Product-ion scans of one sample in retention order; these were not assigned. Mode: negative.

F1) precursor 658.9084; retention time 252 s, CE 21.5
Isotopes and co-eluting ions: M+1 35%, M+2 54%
m/z 82.8844,6% | 100.9324,17% | 115.9192,42% | 158.9743,100% | 169.0809,7% | 219.8725,7% | 279.2320,7% | 282.9284,7% | 410.2909,7% | 518.5146,7% | 539.8428,7%

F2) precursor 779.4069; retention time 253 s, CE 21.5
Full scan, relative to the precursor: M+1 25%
m/z 101.0589,87% | 147.8385,71% | 163.1866,81% | 179.9505,75% | 425.1711,100% | 641.4530,94% | 724.3885,87%

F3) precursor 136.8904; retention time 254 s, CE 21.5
m/z 51.0788,3% | 70.9108,21% | 93.0329,14% | 93.0438,5% | 136.8905,100%

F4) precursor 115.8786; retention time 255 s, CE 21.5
m/z 71.1372,11% | 99.9243,100%

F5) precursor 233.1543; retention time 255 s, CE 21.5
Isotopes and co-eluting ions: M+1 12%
m/z 52.0443,2% | 54.0191,2% | 188.9411,2% | 198.0541,2% | 204.2168,1% | 228.1483,2% | 233.1542,100%

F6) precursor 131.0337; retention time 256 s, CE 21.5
m/z 85.0642,9% | 87.0436,22% | 99.9243,100% | 113.9248,93% | 131.0338,13%

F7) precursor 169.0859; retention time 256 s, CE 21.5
m/z 56.1358,9% | 69.4956,57% | 69.4999,90% | 80.5460,11% | 111.5663,9% | 125.0958,100% | 169.0857,26%

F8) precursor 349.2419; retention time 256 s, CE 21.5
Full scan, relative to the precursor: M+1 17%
m/z 70.9100,14% | 285.3488,3% | 305.9730,3% | 349.2415,100%

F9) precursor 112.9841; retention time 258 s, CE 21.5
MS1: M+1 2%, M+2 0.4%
m/z 68.9942,100% | 112.9842,10%

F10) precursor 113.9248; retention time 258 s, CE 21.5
m/z 64.8907,1% | 66.9877,1% | 68.9942,28% | 69.9976,24% | 97.9297,11% | 113.9248,100%

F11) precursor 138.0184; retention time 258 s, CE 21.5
m/z 64.0004,6% | 75.8896,7% | 82.9547,6% | 108.0206,7% | 118.9237,6% | 138.0183,100%

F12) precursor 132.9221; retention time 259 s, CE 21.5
m/z 100.9253,1% | 100.9320,6% | 115.9192,100% | 116.9194,4% | 132.9221,20%

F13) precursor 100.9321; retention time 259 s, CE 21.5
m/z 54.0715,1% | 83.9292,1% | 100.9320,100%

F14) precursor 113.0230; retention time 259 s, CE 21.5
m/z 68.9942,100%

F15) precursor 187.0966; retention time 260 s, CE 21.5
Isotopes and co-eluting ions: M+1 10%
m/z 81.8737,4% | 97.9295,13% | 98.9375,14% | 99.9240,16% | 113.9246,33% | 125.0956,47% | 142.9278,10% | 158.8912,7% | 187.0966,100%

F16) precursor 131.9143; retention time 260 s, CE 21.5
m/z 58.0174,1% | 99.9242,26% | 100.9319,4% | 115.9193,100%

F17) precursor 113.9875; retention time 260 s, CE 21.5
m/z 68.9942,100% | 69.9974,80% | 70.0082,20% | 70.0125,40% | 79.0581,5% | 97.9297,35% | 113.9873,22%

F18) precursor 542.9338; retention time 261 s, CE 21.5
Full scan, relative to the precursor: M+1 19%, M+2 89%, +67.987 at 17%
m/z 50.0390,26% | 71.1296,30% | 71.1368,100% | 71.1408,72% | 131.8091,29% | 166.9482,29% | 208.9178,31% | 212.4070,29%

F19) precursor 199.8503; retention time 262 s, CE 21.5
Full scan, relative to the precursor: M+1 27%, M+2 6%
m/z 71.0777,1% | 99.9245,3% | 156.8936,1% | 199.8502,100%

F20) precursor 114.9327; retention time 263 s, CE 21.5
m/z 68.9942,12% | 92.0139,2% | 97.9298,8% | 99.9242,70% | 112.0050,2% | 114.9327,100%

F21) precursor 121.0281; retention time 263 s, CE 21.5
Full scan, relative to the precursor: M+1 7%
m/z 53.9589,3% | 94.0282,3% | 121.0280,100%

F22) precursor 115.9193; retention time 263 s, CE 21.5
m/z 69.9504,4% | 69.9547,1% | 99.9242,10% | 115.9192,100%

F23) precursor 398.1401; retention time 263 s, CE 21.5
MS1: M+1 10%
m/z 99.9241,75% | 101.9384,22% | 115.9193,39% | 144.9219,32% | 194.9282,19% | 353.1425,100%

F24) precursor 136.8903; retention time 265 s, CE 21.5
m/z 93.0330,12% | 93.0441,8% | 102.9047,3% | 136.8904,100%

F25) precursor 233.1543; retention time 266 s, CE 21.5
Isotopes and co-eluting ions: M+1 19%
m/z 74.9870,2% | 83.0486,2% | 136.8188,2% | 155.1148,2% | 188.9413,2% | 218.9904,2% | 233.1542,100%

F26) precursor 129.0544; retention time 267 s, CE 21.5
m/z 53.0079,25% | 69.0038,31% | 84.9838,36% | 85.0277,31% | 99.9242,100% | 129.0539,35%

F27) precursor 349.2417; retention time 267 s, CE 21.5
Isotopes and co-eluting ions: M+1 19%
m/z 52.2666,3% | 70.5628,9% | 70.5672,11% | 82.3737,3% | 98.2126,2% | 113.8160,3% | 123.9362,3% | 139.7310,3% | 349.2414,100%

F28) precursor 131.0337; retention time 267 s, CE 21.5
m/z 51.0160,6% | 78.8777,6% | 85.0641,9% | 87.0436,27% | 99.9243,95% | 113.0224,7% | 113.9247,100% | 131.0331,17%

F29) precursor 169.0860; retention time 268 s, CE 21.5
m/z 76.9087,9% | 77.8835,9% | 113.0493,10% | 125.0957,100% | 169.0858,29%

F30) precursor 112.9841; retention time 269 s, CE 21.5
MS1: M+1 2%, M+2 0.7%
m/z 68.9942,100% | 112.9842,11%

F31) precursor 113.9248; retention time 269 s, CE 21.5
m/z 68.9942,27% | 69.9976,24% | 97.9298,9% | 113.9248,100%

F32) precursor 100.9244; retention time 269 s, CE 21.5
m/z 80.0274,1% | 100.9244,100%

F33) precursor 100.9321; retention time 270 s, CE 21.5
m/z 61.0143,1% | 83.9297,1% | 100.9320,100%

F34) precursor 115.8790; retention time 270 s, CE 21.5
m/z 99.9242,100% | 115.8770,8%

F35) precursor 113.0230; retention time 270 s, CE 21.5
m/z 68.9942,100%

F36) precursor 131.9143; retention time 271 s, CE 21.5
m/z 55.9858,1% | 99.9243,20% | 100.9255,1% | 100.9322,5% | 115.9192,100% | 116.9277,2%

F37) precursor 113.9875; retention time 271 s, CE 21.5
m/z 68.9942,100% | 69.9976,82% | 79.0826,5% | 97.9299,42% | 113.9875,25%

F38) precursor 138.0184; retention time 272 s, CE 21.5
m/z 62.0665,5% | 133.9911,5% | 138.0184,100%

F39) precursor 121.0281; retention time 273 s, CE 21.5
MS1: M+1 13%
m/z 70.7203,23% | 81.9457,4% | 106.5034,4% | 121.0281,100%

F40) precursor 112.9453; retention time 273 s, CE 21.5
m/z 68.9942,100%

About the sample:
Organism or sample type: Solanum lycopersicum
Acquired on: Thermo Q Exactive Plus Orbitrap
Extract: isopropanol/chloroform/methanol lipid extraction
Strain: Moneymaker
Material: roots
Method: C30 reversed phase, negative mode
Treatment: hypoxia (48 h waterlogging)
Sample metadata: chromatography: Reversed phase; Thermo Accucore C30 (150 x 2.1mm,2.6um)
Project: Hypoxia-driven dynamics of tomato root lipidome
